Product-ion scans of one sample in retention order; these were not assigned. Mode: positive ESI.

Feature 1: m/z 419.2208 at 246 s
97.099:25 125.097:30 157.086:27 167.068:22 172.103:19 175.095:18 203.078:27 213.112:97 227.130:61 231.120:26 241.140:21 245.139:70 261.103:19 338.662:19 383.205:33 401.161:28 401.218:100 402.219:31

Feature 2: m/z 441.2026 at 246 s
93.070:10 166.093:14 167.067:8 193.106:8 211.094:9 215.027:9 219.140:10 227.094:9 245.149:8 247.099:9 283.159:12 302.094:10 310.181:9 393.176:9 423.182:9 439.190:9 439.233:9 441.208:100

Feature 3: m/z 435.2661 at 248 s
119.084:14 175.094:17 176.063:14 183.068:19 228.125:16 231.117:18 235.169:16 274.150:21 292.186:15 307.158:14 319.150:27 340.141:17 377.230:14 401.219:18 419.222:14 433.232:18 433.241:26 435.271:100

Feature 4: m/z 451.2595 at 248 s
158.104:27 171.114:25 224.064:25 245.056:36 247.130:31 280.158:23 309.165:25 319.195:43 335.201:37 351.189:28 369.136:27 393.223:27 433.259:30 434.212:25 437.253:24 449.219:63 449.246:60 451.263:100

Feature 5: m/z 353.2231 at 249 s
157.104:20 175.152:14 177.055:15 189.109:12 199.088:13 199.167:15 209.961:15 301.091:18 315.104:13 317.250:18 333.179:15 334.301:13 337.132:14 337.228:13 351.148:13 351.186:15 351.218:19 353.226:100

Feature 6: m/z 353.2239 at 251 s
99.058:14 149.145:14 177.108:12 195.096:18 209.108:10 221.150:10 225.076:8 239.002:9 251.157:11 263.119:9 263.170:8 269.076:8 291.194:8 309.204:8 333.162:10 336.088:8 351.221:14 353.229:100

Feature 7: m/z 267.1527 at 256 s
115.112:21 121.103:34 133.093:35 150.061:33 152.006:20 171.114:22 179.141:20 188.124:31 205.164:22 232.033:15 251.166:17 267.155:100

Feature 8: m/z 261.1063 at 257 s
127.112:13 132.962:5 135.080:35 153.071:18 153.091:20 165.088:25 167.144:17 171.080:18 173.115:14 189.054:23 199.131:36 211.093:15 225.157:15 227.124:21 253.136:25 261.109:100

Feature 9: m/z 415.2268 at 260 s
99.042:32 125.095:38 125.109:34 163.073:31 165.055:40 167.100:32 169.088:30 189.085:32 189.116:52 227.128:100 232.146:30 248.095:33 308.095:30 336.219:31 357.175:30 397.226:32 398.221:60 399.243:33

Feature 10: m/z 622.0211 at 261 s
175.100:53 177.092:51 267.159:66 319.211:51 343.163:60 379.190:72 379.215:53 393.971:58 405.217:51 425.147:51 439.219:64 495.139:53 496.079:58 540.007:87 558.025:74 559.324:60 603.332:58 620.387:100

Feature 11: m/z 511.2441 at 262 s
115.106:74 145.106:67 167.101:65 178.133:63 222.066:63 227.134:74 239.054:74 258.161:79 290.159:63 301.175:79 310.227:79 320.676:79 411.184:72 483.654:74 491.345:67 509.143:70 509.225:100 509.300:95

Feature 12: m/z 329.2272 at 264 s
107.083:26 135.169:27 139.111:40 153.096:43 155.108:35 157.121:42 173.118:24 173.168:34 193.119:45 211.131:100 225.022:29 293.210:92 306.067:24 311.202:25 311.221:36 312.224:31 313.202:25 327.215:26

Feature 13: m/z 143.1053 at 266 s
124.121:23 125.091:17 141.118:18 143.105:100

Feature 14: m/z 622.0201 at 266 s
185.013:20 207.174:19 213.118:25 226.084:20 248.911:23 259.173:28 345.077:20 363.222:24 397.250:26 399.198:23 407.201:36 424.207:22 502.156:20 540.004:33 558.012:20 585.243:26 605.342:20 622.026:100

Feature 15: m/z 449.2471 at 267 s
99.044:76 119.054:76 139.112:74 151.033:76 193.112:76 205.161:71 233.154:86 250.154:76 281.175:81 320.194:74 335.135:71 342.691:100 412.234:86 417.263:69 429.251:71 431.228:74 447.237:76 449.244:100

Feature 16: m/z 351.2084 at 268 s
97.107:16 99.036:19 137.022:15 151.040:16 151.099:15 181.125:16 209.113:18 221.111:15 222.151:17 227.190:17 230.979:17 239.060:19 261.186:19 264.726:19 315.188:16 319.143:18 349.200:28 351.213:100

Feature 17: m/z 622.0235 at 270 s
191.069:19 207.137:29 255.989:19 285.954:17 289.125:17 299.162:19 331.956:19 334.938:18 351.213:19 375.955:20 379.216:34 393.985:32 415.000:17 434.266:18 601.334:17 605.363:17 619.379:46 622.032:100

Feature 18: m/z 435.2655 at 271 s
109.099:18 127.073:14 147.027:16 154.091:14 169.088:12 193.118:12 205.124:14 221.153:20 227.124:19 234.092:13 245.133:13 317.144:15 389.230:15 403.203:13 415.248:14 417.198:15 426.236:19 435.269:100

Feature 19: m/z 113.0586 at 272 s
95.087:2 113.060:100

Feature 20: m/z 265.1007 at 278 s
127.072:13 133.097:11 142.125:2 161.108:12 180.089:9 206.155:5 209.079:11 214.087:8 223.128:12 245.942:8 247.133:9 247.177:9 249.112:10 265.103:100

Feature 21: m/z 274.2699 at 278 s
106.082:11 139.110:20 153.091:9 172.969:11 175.063:16 187.066:19 189.068:20 197.112:17 227.073:14 230.250:13 232.012:6 243.145:7 256.270:11 257.265:13 274.273:100

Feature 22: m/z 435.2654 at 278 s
107.088:19 137.099:21 141.085:20 189.134:21 195.140:21 227.055:22 246.138:18 248.974:18 261.042:18 267.155:18 299.190:23 321.174:21 349.162:20 363.237:23 400.237:35 417.256:32 433.258:64 435.271:100

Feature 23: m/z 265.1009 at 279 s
121.087:3 136.110:13 157.101:8 207.045:7 221.046:9 223.132:6 231.143:9 246.135:9 247.123:10 247.183:7 265.103:100

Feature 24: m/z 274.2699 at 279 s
131.083:16 167.103:14 168.046:8 202.182:4 203.095:19 230.105:15 256.260:11 274.272:100

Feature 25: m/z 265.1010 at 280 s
129.057:100 135.094:38 165.091:34 183.102:72 189.109:75 207.094:44 209.116:75 223.117:81 244.081:69 246.929:59 247.048:81 247.145:75 251.036:75

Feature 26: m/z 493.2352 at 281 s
91.054:87 176.864:69 178.098:69 184.120:67 185.137:67 221.114:77 246.151:82 289.125:72 291.201:85 305.142:82 373.161:79 391.094:87 391.212:79 399.237:72 419.691:87 457.276:100 461.284:82 465.236:82

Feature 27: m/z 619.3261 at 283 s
81.069:51 139.077:54 171.102:61 245.943:53 275.144:51 281.115:58 312.194:66 312.779:56 373.180:100 403.234:53 413.214:58 429.241:59 432.221:71 443.239:54 444.279:56 447.711:54 583.371:58 602.313:73

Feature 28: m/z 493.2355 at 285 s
131.090:13 166.141:12 178.063:11 191.147:12 211.146:15 227.040:14 235.208:14 240.145:12 247.164:14 312.131:18 323.251:15 336.168:12 390.767:12 431.217:12 491.272:17 491.280:11 491.507:12 493.240:100

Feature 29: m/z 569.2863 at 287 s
110.069:15 111.080:16 145.106:16 165.091:16 183.084:16 188.119:15 199.081:15 227.118:25 243.129:15 259.121:18 301.093:16 307.186:18 353.188:18 367.137:16 382.170:16 415.226:17 523.345:15 569.293:100

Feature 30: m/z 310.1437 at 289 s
101.062:100 137.060:76 141.090:62 145.104:79 153.093:69 165.131:93 175.073:60 183.103:74 188.081:67 201.128:83 213.098:60 231.118:60 246.860:79 256.104:60 265.121:71 275.199:74 277.116:67 293.216:88

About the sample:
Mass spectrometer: maXis
Sample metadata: method: reverse phase C18, positive ESI, Maxis Impact II; run type: blank
Title: Lululemon clothes study
Keywords: clothes, beauty
